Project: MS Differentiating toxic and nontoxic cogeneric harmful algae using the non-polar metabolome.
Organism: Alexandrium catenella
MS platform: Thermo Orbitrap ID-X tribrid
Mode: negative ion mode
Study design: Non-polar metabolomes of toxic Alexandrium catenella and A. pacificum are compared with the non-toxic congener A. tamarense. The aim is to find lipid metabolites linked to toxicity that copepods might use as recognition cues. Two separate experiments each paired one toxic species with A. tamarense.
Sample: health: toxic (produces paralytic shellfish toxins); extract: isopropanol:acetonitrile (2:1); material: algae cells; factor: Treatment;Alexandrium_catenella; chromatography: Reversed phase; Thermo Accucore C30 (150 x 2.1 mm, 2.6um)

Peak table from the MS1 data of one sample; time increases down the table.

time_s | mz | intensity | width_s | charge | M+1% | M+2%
386 | 611.033 | 9.3e4 | 32 | - | - | -
386 | 418.996 | 8.4e4 | 25 | - | - | -
387 | 1550.017 | 2.4e5 | 3 | 1 | 86 | 51
387 | 724.503 | 1.8e5 | 3 | - | - | -
387 | 1001.702 | 1.4e5 | 5 | - | - | -
387 | 236.996 | 1.1e5 | 52 | - | - | -
387 | 911.684 | 9.4e4 | 4 | - | - | -
387 | 533.006 | 8.9e4 | 54 | - | - | -
387 | 719.532 | 3.7e5 | 4 | 1 | 44 | -
387 | 405.071 | 1.6e5 | 17 | - | - | -
387 | 1407.879 | 1.6e5 | 3 | 1 | 62 | -
387 | 971.665 | 1.2e5 | 4 | - | - | -
387 | 673.526 | 8.9e4 | 3 | - | - | -
388 | 975.682 | 3.8e5 | 4 | 1 | 56 | -
388 | 1210.005 | 2.5e5 | 2 | 1 | 75 | -
388 | 1025.587 | 2.3e5 | 6 | 1 | 74 | -
388 | 1235.024 | 1.3e5 | 2 | - | - | -
388 | 1115.703 | 1.1e5 | 4 | 1 | 87 | -
388 | 1166.795 | 1.1e5 | 3 | 1 | 73 | -
388 | 1142.689 | 9.6e4 | 7 | 1 | 100 | -
388 | 1366.980 | 9.3e4 | 41 | - | - | -
388 | 545.026 | 8.4e4 | 35 | - | - | -
388 | 1236.021 | 4.4e5 | 3 | 1 | 90 | 39
388 | 1025.712 | 2.9e5 | 5 | 1 | 82 | 31
388 | 939.694 | 2.1e5 | 7 | 1 | 89 | -
388 | 1455.912 | 1.8e5 | 3 | 1 | 86 | 50
388 | 709.562 | 1.3e5 | 4 | - | - | -
388 | 439.416 | 1.3e5 | 7 | - | - | -
388 | 1012.718 | 1.2e5 | 6 | - | - | -
388 | 613.504 | 1.1e5 | 3 | - | - | -
389 | 1288.035 | 5.1e5 | 3 | 1 | 57 | 22
389 | 967.689 | 4.6e5 | 7 | 1 | 63 | -
389 | 959.683 | 2.1e5 | 6 | 1 | 59 | -
389 | 947.662 | 2.1e5 | 7 | 1 | 73 | -
389 | 719.583 | 1.7e5 | 3 | 1 | 62 | -
389 | 467.448 | 1.7e5 | 8 | - | - | -
389 | 1101.727 | 1.3e5 | 7 | 1 | 69 | -
389 | 963.477 | 1.1e5 | 2 | - | - | -
389 | 1287.041 | 9.1e4 | 3 | - | - | -
389 | 985.699 | 4.5e5 | 7 | - | - | -
389 | 543.504 | 3.7e5 | 3 | 1 | 33 | 34
389 | 629.491 | 2.5e5 | 3 | 1 | 43 | -
389 | 1261.039 | 2.3e5 | 3 | - | - | -
389 | 1234.044 | 2.1e5 | 3 | 1 | 80 | -
389 | 750.519 | 2.0e5 | 4 | - | - | -
389 | 174.956 | 2.0e5 | 9 | - | - | -
389 | 984.543 | 2.0e5 | 5 | - | - | -
389 | 755.539 | 1.8e5 | 3 | - | - | -
389 | 667.509 | 1.7e5 | 5 | 1 | 37 | -
389 | 731.526 | 1.1e5 | 3 | - | - | -
389 | 711.522 | 1.0e5 | 2 | - | - | -
390 | 765.568 | 3.1e5 | 3 | 1 | 55 | -
390 | 1062.065 | 2.8e5 | 3 | 1 | 51 | -
390 | 949.678 | 2.4e5 | 4 | 1 | 68 | -
390 | 943.688 | 1.5e5 | 5 | 1 | 56 | -
390 | 876.626 | 1.3e5 | 3 | - | - | -
390 | 941.673 | 1.2e5 | 6 | 1 | 79 | -
390 | 745.599 | 1.1e5 | 3 | - | - | -
390 | 621.518 | 1.1e5 | 6 | - | - | -
390 | 1149.057 | 1.1e5 | 3 | - | - | -
390 | 1038.734 | 1.1e5 | 10 | - | - | -
390 | 1292.893 | 1.0e5 | 2 | 1 | 99 | -
390 | 969.704 | 3.1e5 | 7 | 1 | 69 | -
390 | 1059.715 | 2.1e5 | 11 | 1 | 67 | -
390 | 775.646 | 1.8e5 | 3 | 1 | 64 | -
390 | 1049.694 | 1.8e5 | 3 | 1 | 99 | -
390 | 825.640 | 1.4e5 | 3 | 1 | 59 | -
390 | 180.973 | 1.3e5 | 6 | - | - | -
390 | 875.677 | 1.3e5 | 4 | 1 | 63 | -
390 | 937.699 | 1.1e5 | 3 | - | - | -
390 | 527.016 | 1.0e5 | 36 | - | - | -
390 | 581.526 | 9.4e4 | 11 | - | - | -
390 | 1030.729 | 8.9e4 | 8 | - | - | -
390 | 501.000 | 8.7e4 | 35 | - | - | -
390 | 913.678 | 8.4e4 | 6 | - | - | -
390 | 631.040 | 8.4e4 | 18 | - | - | -
390 | 655.507 | 8.3e4 | 3 | - | - | -
391 | 723.578 | 3.7e5 | 4 | 1 | 40 | -
391 | 665.536 | 3.6e5 | 3 | 1 | 50 | -
391 | 986.702 | 3.0e5 | 7 | - | - | -
391 | 983.540 | 2.9e5 | 6 | - | - | -
391 | 1084.729 | 2.4e5 | 3 | 1 | 97 | 42
391 | 809.575 | 2.4e5 | 4 | 1 | 52 | -
391 | 1359.933 | 2.3e5 | 4 | 1 | 88 | -
391 | 1288.053 | 2.1e5 | 2 | 1 | 75 | -
391 | 1011.715 | 1.6e5 | 6 | - | - | -
391 | 1150.732 | 1.5e5 | 3 | - | - | -
391 | 713.557 | 1.2e5 | 3 | - | - | -
391 | 1314.051 | 1.2e5 | 3 | 1 | 87 | -
391 | 523.474 | 1.2e5 | 4 | - | - | -
391 | 1073.731 | 1.1e5 | 2 | - | - | -
391 | 316.948 | 1.1e5 | 7 | - | - | -
391 | 781.554 | 1.1e5 | 3 | - | - | -
391 | 483.045 | 1.1e5 | 35 | - | - | -
391 | 769.584 | 9.6e4 | 3 | - | - | -
391 | 453.432 | 9.6e4 | 8 | - | - | -
391 | 1006.712 | 9.6e4 | 3 | - | - | -
391 | 563.032 | 9.5e4 | 48 | - | - | -
391 | 843.620 | 9.4e4 | 3 | - | - | -
392 | 623.573 | 4.6e5 | 3 | 1 | 44 | -
392 | 955.544 | 3.2e5 | 3 | 1 | 53 | -
392 | 791.583 | 2.0e5 | 3 | 1 | 68 | -
392 | 715.573 | 1.9e5 | 3 | 1 | 35 | -
392 | 963.715 | 1.6e5 | 4 | 1 | 61 | -
392 | 1041.704 | 1.4e5 | 6 | 1 | 90 | -
392 | 1019.720 | 1.3e5 | 4 | - | - | -
392 | 1045.721 | 1.3e5 | 6 | - | - | -
392 | 579.027 | 1.2e5 | 14 | - | - | -
392 | 893.673 | 1.2e5 | 3 | - | - | -
392 | 1149.729 | 1.2e5 | 3 | - | - | -
392 | 1096.776 | 1.0e5 | 5 | - | - | -
392 | 995.720 | 9.8e4 | 5 | 1 | 67 | -
392 | 248.996 | 8.8e4 | 45 | - | - | -
392 | 773.594 | 8.6e4 | 3 | - | - | -
392 | 213.015 | 8.5e4 | 14 | - | - | -
392 | 1331.847 | 5.1e5 | 3 | 1 | 67 | 41
392 | 907.602 | 3.9e5 | 3 | 1 | 73 | 20
392 | 1099.720 | 3.1e5 | 8 | 1 | 83 | -
392 | 995.741 | 2.6e5 | 3 | 1 | 69 | -
392 | 675.666 | 2.4e5 | 4 | 1 | 67 | -
392 | 835.590 | 2.3e5 | 3 | 1 | 75 | -
392 | 777.531 | 2.2e5 | 3 | 1 | 46 | -
392 | 969.726 | 1.8e5 | 3 | - | - | -
392 | 1037.730 | 1.8e5 | 8 | - | - | -
392 | 359.065 | 9.3e4 | 22 | - | - | -
392 | 949.735 | 8.4e4 | 5 | - | - | -
393 | 925.693 | 2.8e5 | 3 | 1 | 74 | -
393 | 345.104 | 2.8e5 | 5 | - | - | -
393 | 876.380 | 2.1e5 | 3 | - | - | -
393 | 960.641 | 1.8e5 | 2 | - | - | -
393 | 1020.608 | 1.1e5 | 3 | - | - | -
393 | 1031.608 | 1.1e5 | 3 | - | - | -
393 | 1433.894 | 1.0e5 | 4 | - | - | -
393 | 521.138 | 9.8e4 | 42 | - | - | -
393 | 236.106 | 8.6e4 | 9 | - | - | -
393 | 1165.719 | 2.7e5 | 4 | 1 | 86 | 28
393 | 1336.766 | 1.7e5 | 4 | 1 | 77 | -
393 | 1005.741 | 1.2e5 | 4 | 1 | 97 | -
393 | 533.043 | 1.1e5 | 27 | - | - | -
393 | 351.008 | 9.3e4 | 9 | - | - | -
393 | 1238.771 | 9.0e4 | 8 | - | - | -
394 | 777.625 | 1.2e5 | 3 | - | - | -
394 | 269.002 | 8.9e4 | 59 | - | - | -
394 | 531.027 | 8.8e4 | 49 | - | - | -
394 | 417.017 | 1.0e5 | 64 | - | - | -
394 | 1063.747 | 8.7e4 | 9 | - | - | -
395 | 1864.410 | 2.2e5 | 4 | 1 | 138 | 105
395 | 1090.680 | 2.2e5 | 4 | 1 | 52 | -
395 | 1031.756 | 1.2e5 | 3 | 1 | 57 | -
395 | 944.676 | 3.6e5 | 4 | 1 | 60 | 22
395 | 1237.768 | 1.2e5 | 8 | - | - | -
395 | 447.028 | 1.0e5 | 55 | - | - | -
395 | 383.014 | 1.0e5 | 14 | - | - | -
395 | 1012.663 | 9.1e4 | 3 | - | - | -
395 | 565.047 | 9.0e4 | 14 | - | - | -
395 | 333.018 | 8.9e4 | 13 | - | - | -
396 | 315.007 | 8.4e4 | 39 | - | - | -
396 | 1071.715 | 4.7e5 | 4 | 1 | 84 | -
397 | 997.699 | 4.7e5 | 4 | 1 | 62 | -
397 | 1123.746 | 4.2e5 | 4 | 1 | 94 | -
397 | 700.610 | 1.7e5 | 3 | 1 | 37 | -
397 | 1038.605 | 1.5e5 | 3 | - | - | -
397 | 1029.773 | 1.4e5 | 4 | 1 | 63 | -
397 | 1043.788 | 1.2e5 | 3 | 1 | 72 | -
397 | 1268.809 | 1.1e5 | 7 | - | - | -
397 | 513.020 | 9.0e4 | 20 | - | - | -
398 | 1067.762 | 3.9e5 | 4 | 1 | 69 | -
398 | 930.705 | 2.4e5 | 3 | 1 | 47 | -
398 | 1243.732 | 2.2e5 | 3 | 1 | 73 | -
398 | 763.610 | 1.7e5 | 3 | 1 | 46 | -
398 | 1359.878 | 1.7e5 | 6 | 1 | 99 | -
398 | 1025.587 | 1.6e5 | 4 | 1 | 82 | -
398 | 783.599 | 1.6e5 | 3 | 1 | 66 | -
398 | 159.975 | 1.4e5 | 3 | - | - | -
398 | 1052.492 | 1.1e5 | 3 | 1 | 73 | -
398 | 382.994 | 8.4e4 | 47 | - | - | -
398 | 897.539 | 5.5e5 | 3 | 1 | 67 | -
398 | 173.436 | 1.4e5 | 7 | - | - | -
398 | 1023.715 | 1.2e5 | 3 | - | - | -
398 | 979.728 | 1.2e5 | 4 | 1 | 52 | -
398 | 945.647 | 1.2e5 | 3 | - | - | -
398 | 859.667 | 1.2e5 | 3 | 1 | 60 | -
398 | 1079.760 | 1.1e5 | 4 | - | - | -
398 | 1155.737 | 1.1e5 | 3 | 1 | 92 | -
398 | 368.999 | 1.0e5 | 10 | - | - | -
398 | 1604.903 | 1.0e5 | 2 | - | - | -
398 | 713.557 | 1.0e5 | 4 | - | - | -
398 | 485.005 | 9.0e4 | 23 | - | - | -
398 | 1011.571 | 8.9e4 | 4 | 1 | 83 | -
398 | 989.665 | 8.8e4 | 4 | 1 | 77 | -
398 | 595.022 | 8.7e4 | 25 | - | - | -
398 | 645.035 | 8.4e4 | 54 | - | - | -
399 | 1372.763 | 4.7e5 | 3 | 1 | 78 | 30
399 | 983.540 | 4.4e5 | 4 | 1 | 65 | 17
399 | 674.886 | 2.7e5 | 4 | 2 | 97 | -
399 | 170.833 | 2.5e5 | 4 | - | - | -
399 | 231.932 | 1.9e5 | 6 | - | - | -
399 | 1025.732 | 1.9e5 | 3 | 1 | 72 | -
399 | 1437.886 | 1.5e5 | 3 | 1 | 59 | -
399 | 947.663 | 1.5e5 | 7 | - | - | -
